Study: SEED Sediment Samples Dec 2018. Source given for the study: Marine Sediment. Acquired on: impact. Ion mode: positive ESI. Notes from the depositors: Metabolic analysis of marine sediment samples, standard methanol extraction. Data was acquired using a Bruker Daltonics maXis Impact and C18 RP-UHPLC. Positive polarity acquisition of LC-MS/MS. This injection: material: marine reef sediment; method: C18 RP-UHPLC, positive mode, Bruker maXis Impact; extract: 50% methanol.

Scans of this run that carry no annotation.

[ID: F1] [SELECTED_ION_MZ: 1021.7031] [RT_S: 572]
1021.7028 (999)
226.9527 (58)
158.9633 (34)
200.9522 (16)
352.8940 (10)
446.9027 (10)
514.8882 (9)
977.6697 (9)
90.9766 (9)
420.8877 (9)
410.8634 (8)
336.9347 (8)
216.9217 (8)
362.9346 (8)
//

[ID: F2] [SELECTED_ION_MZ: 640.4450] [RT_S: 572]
640.4458 (999)
200.9507 (9)
//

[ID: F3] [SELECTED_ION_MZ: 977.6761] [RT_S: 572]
977.6765 (999)
//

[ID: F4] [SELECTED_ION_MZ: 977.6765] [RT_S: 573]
977.6765 (999)
227.2021 (7)
//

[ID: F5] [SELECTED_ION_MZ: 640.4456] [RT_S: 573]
640.4453 (999)
639.4380 (9)
639.9358 (6)
//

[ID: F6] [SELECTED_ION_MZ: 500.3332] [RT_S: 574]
158.9642 (999)
226.9509 (728)
184.8877 (474)
90.9760 (379)
500.3346 (324)
252.8767 (251)
226.8792 (63)
498.5030 (47)
//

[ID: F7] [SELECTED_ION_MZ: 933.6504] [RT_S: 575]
933.6503 (999)
//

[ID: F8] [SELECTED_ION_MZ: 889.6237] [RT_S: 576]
889.6238 (999)
//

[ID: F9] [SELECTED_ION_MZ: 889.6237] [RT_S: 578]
889.6241 (999)
//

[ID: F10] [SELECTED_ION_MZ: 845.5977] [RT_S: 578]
845.5975 (999)
//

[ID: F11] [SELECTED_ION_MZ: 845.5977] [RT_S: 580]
845.5980 (999)
//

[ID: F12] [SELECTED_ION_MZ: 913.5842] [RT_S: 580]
845.5980 (999)
846.6017 (509)
847.6046 (171)
226.9522 (171)
336.9281 (77)
200.9525 (61)
910.6700 (54)
378.9133 (46)
848.5956 (39)
158.9633 (33)
//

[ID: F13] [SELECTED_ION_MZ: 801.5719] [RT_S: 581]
801.5723 (999)
//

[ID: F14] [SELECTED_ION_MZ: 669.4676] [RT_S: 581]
669.4669 (999)
200.9526 (37)
226.9515 (30)
158.9643 (9)
90.9769 (7)
311.2973 (6)
190.9269 (5)
//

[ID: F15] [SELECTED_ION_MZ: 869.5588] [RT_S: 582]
801.5727 (999)
802.5755 (391)
226.9506 (146)
803.5763 (105)
200.9538 (53)
336.9288 (43)
//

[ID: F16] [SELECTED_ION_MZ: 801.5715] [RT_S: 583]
801.5718 (999)
226.9515 (5)
//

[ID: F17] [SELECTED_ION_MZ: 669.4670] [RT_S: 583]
669.4670 (999)
200.9519 (12)
226.9509 (6)
//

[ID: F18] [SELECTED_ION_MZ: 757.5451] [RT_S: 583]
757.5455 (999)
//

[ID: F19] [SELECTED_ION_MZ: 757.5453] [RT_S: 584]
757.5455 (999)
//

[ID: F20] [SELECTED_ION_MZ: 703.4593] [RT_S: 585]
669.4667 (999)
669.9685 (729)
226.9511 (576)
670.4684 (373)
158.9644 (226)
670.9717 (151)
362.9282 (72)
200.9530 (70)
90.9766 (55)
671.4694 (42)
216.9210 (34)
//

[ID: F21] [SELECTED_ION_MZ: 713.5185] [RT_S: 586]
713.5184 (999)
//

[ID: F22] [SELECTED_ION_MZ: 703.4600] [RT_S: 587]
669.4662 (999)
226.9513 (862)
669.9680 (721)
670.4682 (336)
227.2002 (244)
158.9637 (196)
670.9688 (172)
362.9272 (93)
200.9520 (81)
90.9755 (46)
216.9223 (40)
294.9407 (35)
670.4200 (35)
227.9531 (33)
//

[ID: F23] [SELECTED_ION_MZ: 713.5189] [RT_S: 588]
713.5189 (999)
//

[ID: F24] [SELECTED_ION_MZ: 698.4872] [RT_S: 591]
698.4865 (999)
226.9514 (129)
158.9634 (46)
90.9767 (15)
200.9529 (14)
362.9258 (12)
218.9178 (12)
669.4682 (8)
294.9391 (8)
216.9213 (7)
326.8998 (6)
430.9152 (6)
159.9672 (5)
128.9534 (5)
//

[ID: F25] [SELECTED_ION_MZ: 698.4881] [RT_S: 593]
698.4868 (999)
226.9520 (49)
158.9637 (13)
200.9516 (11)
//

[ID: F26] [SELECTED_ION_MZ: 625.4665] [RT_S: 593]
625.4658 (999)
622.0306 (214)
623.0317 (53)
540.0089 (23)
226.9515 (16)
477.9898 (11)
216.9229 (11)
558.0181 (10)
393.9707 (7)
158.9636 (7)
//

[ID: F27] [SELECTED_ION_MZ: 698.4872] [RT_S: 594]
698.4869 (999)
226.9518 (26)
158.9646 (8)
//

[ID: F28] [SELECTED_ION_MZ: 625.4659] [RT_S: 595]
622.0300 (999)
625.4665 (786)
623.0300 (237)
540.0074 (119)
226.9518 (60)
216.9249 (51)
477.9922 (49)
158.9630 (41)
558.0167 (37)
393.9741 (36)
475.9949 (33)
//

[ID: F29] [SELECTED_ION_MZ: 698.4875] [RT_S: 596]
698.4876 (999)
226.9525 (26)
158.9651 (9)
200.9509 (5)
//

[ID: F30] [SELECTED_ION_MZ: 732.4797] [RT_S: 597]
698.4873 (999)
698.9883 (866)
699.4908 (354)
226.9506 (280)
200.9530 (130)
699.9927 (116)
158.9661 (60)
700.4920 (56)
216.9217 (45)
90.9774 (36)
//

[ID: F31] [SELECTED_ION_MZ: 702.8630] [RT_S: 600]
226.9521 (999)
699.4903 (396)
699.9910 (211)
158.9654 (182)
698.9886 (140)
200.9520 (118)
362.9317 (106)
294.9374 (68)
90.9773 (57)
430.9161 (53)
700.4938 (51)
362.8499 (39)
216.9239 (30)
//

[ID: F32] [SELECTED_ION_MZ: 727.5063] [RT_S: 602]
727.5093 (999)
226.9516 (81)
216.9235 (48)
158.9642 (32)
685.4368 (32)
200.9519 (28)
218.9192 (26)
252.8771 (25)
320.8637 (24)
90.9762 (22)
686.4327 (20)
352.8961 (15)
388.8522 (12)
725.4653 (10)
//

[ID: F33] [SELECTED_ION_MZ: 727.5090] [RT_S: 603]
727.5079 (999)
226.9517 (32)
216.9220 (28)
685.4395 (19)
200.9524 (16)
158.9632 (16)
320.8640 (14)
218.9205 (13)
252.8770 (11)
456.8367 (8)
90.9764 (8)
686.4388 (8)
190.9202 (7)
354.8954 (6)
//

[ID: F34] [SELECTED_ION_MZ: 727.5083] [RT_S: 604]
727.5080 (999)
226.9514 (12)
216.9231 (10)
320.8622 (5)
158.9636 (5)
//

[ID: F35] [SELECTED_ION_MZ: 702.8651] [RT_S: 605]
226.9513 (999)
158.9639 (345)
362.9265 (111)
200.9528 (79)
90.9762 (75)
430.9157 (70)
699.9781 (54)
699.4850 (38)
294.9396 (36)
//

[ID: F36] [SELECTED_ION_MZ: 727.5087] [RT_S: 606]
727.5086 (999)
226.9536 (10)
216.9238 (7)
200.9514 (6)
158.9638 (6)
//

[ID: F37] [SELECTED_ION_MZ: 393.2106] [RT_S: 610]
393.2094 (999)
90.9761 (127)
226.9522 (54)
391.1986 (47)
158.9637 (41)
//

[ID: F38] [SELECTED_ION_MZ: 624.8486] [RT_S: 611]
622.0293 (999)
623.0320 (169)
540.0063 (123)
226.9508 (78)
216.9228 (63)
158.9632 (63)
477.9883 (45)
558.0186 (38)
475.9933 (31)
//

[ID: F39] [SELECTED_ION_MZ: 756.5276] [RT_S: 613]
756.5285 (999)
226.9512 (169)
216.9216 (108)
158.9638 (44)
352.8992 (24)
218.9218 (20)
420.8831 (19)
200.9508 (18)
362.9257 (16)
90.9776 (14)
728.0204 (8)
430.9101 (7)
488.8658 (6)
498.8970 (6)
//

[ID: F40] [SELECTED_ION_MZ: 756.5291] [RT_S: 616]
756.5294 (999)
226.9519 (66)
216.9230 (37)
352.8971 (18)
158.9644 (9)
218.9169 (9)
420.8913 (6)
200.9529 (6)
//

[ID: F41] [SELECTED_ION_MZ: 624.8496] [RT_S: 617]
622.0299 (999)
623.0298 (162)
226.9519 (130)
540.0073 (111)
158.9635 (87)
216.9226 (59)
558.0143 (41)
477.9883 (33)
393.9719 (33)
//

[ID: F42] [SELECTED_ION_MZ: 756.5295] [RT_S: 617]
756.5292 (999)
226.9520 (44)
216.9227 (29)
352.8980 (14)
158.9644 (8)
420.8845 (7)
200.9520 (7)
218.9197 (6)
362.9280 (5)
//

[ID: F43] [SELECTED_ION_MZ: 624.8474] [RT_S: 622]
622.0291 (999)
623.0299 (127)
226.9505 (116)
540.0070 (107)
216.9226 (65)
158.9637 (42)
477.9882 (41)
475.9949 (32)
//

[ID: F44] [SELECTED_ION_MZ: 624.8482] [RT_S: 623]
622.0295 (999)
623.0327 (150)
226.9520 (132)
540.0063 (114)
158.9638 (77)
216.9231 (71)
477.9916 (49)
90.9766 (32)
//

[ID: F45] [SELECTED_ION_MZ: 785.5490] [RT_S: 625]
785.5494 (999)
783.1825 (254)
226.9516 (114)
158.9637 (47)
216.9228 (41)
310.9275 (41)
378.9146 (40)
200.9538 (37)
446.8974 (28)
218.9186 (25)
242.9415 (22)
174.9503 (17)
514.8908 (17)
410.8525 (13)
//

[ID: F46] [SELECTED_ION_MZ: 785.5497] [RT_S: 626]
785.5504 (999)
783.1821 (56)
226.9520 (46)
216.9230 (22)
378.9152 (21)
218.9189 (18)
200.9507 (18)
310.9264 (15)
90.9771 (14)
158.9645 (14)
174.9524 (12)
446.9018 (11)
242.9410 (9)
336.9272 (8)
//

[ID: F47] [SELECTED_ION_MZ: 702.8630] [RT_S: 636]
226.9518 (999)
158.9633 (240)
362.9276 (174)
200.9525 (73)
90.9759 (65)
294.9373 (55)
227.9548 (43)
430.9147 (40)
216.9230 (32)
//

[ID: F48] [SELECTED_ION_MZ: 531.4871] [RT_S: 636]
531.4881 (999)
200.9525 (526)
158.9644 (512)
226.9503 (191)
90.9767 (120)
190.9210 (73)
64.9768 (70)
529.4108 (50)
258.9098 (38)
120.9884 (35)
268.9404 (35)
216.9225 (35)
528.3922 (33)
//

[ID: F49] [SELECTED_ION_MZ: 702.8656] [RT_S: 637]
226.9516 (999)
158.9632 (249)
90.9769 (101)
362.9281 (94)
200.9511 (66)
430.9125 (58)
294.9378 (45)
216.9218 (35)
227.9557 (34)
//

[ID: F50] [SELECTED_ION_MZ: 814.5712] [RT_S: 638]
814.5718 (999)
226.9521 (92)
200.9514 (81)
216.9227 (56)
158.9647 (27)
336.9265 (25)
362.9270 (23)
342.8709 (20)
218.9205 (19)
404.9119 (18)
352.8965 (18)
420.8844 (17)
90.9767 (11)
294.9340 (8)
//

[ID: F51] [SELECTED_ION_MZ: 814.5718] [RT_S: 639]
814.5713 (999)
200.9526 (70)
226.9524 (69)
216.9228 (42)
336.9266 (37)
158.9629 (31)
352.9023 (18)
410.8541 (18)
218.9215 (16)
404.9134 (15)
90.9759 (13)
404.8232 (11)
342.8707 (11)
540.8892 (8)
//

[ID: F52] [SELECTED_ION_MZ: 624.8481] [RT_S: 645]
622.0287 (999)
226.9510 (181)
623.0311 (168)
540.0065 (116)
158.9642 (91)
216.9222 (89)
477.9899 (49)
558.0150 (31)
90.9772 (31)
//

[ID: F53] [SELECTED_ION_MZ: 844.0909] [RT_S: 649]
844.0910 (999)
226.9516 (255)
200.9537 (154)
158.9649 (84)
336.9229 (75)
216.9211 (64)
90.9772 (41)
378.9148 (40)
362.9323 (32)
352.8987 (29)
294.9398 (27)
472.9068 (25)
404.9140 (24)
430.9156 (24)
//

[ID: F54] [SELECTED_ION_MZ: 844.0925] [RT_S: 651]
844.0927 (999)
226.9509 (222)
200.9511 (109)
216.9225 (59)
336.9282 (58)
158.9642 (57)
430.9102 (33)
310.9291 (30)
472.8998 (25)
362.9243 (23)
404.9225 (20)
438.8719 (19)
378.9137 (18)
352.8981 (15)
//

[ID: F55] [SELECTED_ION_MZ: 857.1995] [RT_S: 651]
226.9524 (999)
857.2014 (606)
216.9236 (381)
158.9642 (378)
200.9527 (310)
378.9113 (293)
362.9245 (285)
310.9290 (240)
352.8976 (221)
446.9019 (174)
336.9300 (161)
430.9103 (159)
514.8914 (136)
420.8848 (134)
//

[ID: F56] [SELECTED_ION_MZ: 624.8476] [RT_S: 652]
622.0296 (999)
226.9508 (246)
216.9223 (177)
623.0323 (177)
158.9639 (113)
540.0045 (111)
477.9904 (53)
218.9217 (51)
393.9706 (39)
352.8934 (38)
90.9764 (37)
200.9504 (33)
//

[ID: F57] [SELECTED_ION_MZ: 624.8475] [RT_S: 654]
622.0291 (999)
226.9514 (266)
216.9228 (164)
623.0338 (155)
540.0096 (112)
158.9646 (110)
90.9772 (64)
218.9200 (49)
477.9921 (37)
558.0121 (33)
//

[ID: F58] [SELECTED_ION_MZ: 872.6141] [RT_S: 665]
872.6120 (999)
226.9518 (598)
158.9628 (176)
200.9514 (160)
362.9265 (147)
430.9153 (139)
216.9228 (134)
336.9277 (90)
90.9781 (82)
294.9376 (74)
472.8974 (47)
464.8686 (44)
352.8964 (40)
394.8899 (40)
//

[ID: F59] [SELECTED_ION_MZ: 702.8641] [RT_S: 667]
226.9515 (999)
158.9639 (229)
362.9254 (142)
294.9393 (57)
227.9557 (49)
90.9767 (45)
430.9126 (38)
200.9539 (33)
//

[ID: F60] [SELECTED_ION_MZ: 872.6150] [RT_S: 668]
226.9512 (999)
872.6105 (961)
362.9255 (289)
200.9516 (255)
158.9635 (234)
336.9261 (164)
216.9227 (145)
430.9141 (119)
90.9754 (110)
394.8901 (97)
530.8565 (83)
326.8992 (78)
462.8703 (67)
404.9183 (67)
//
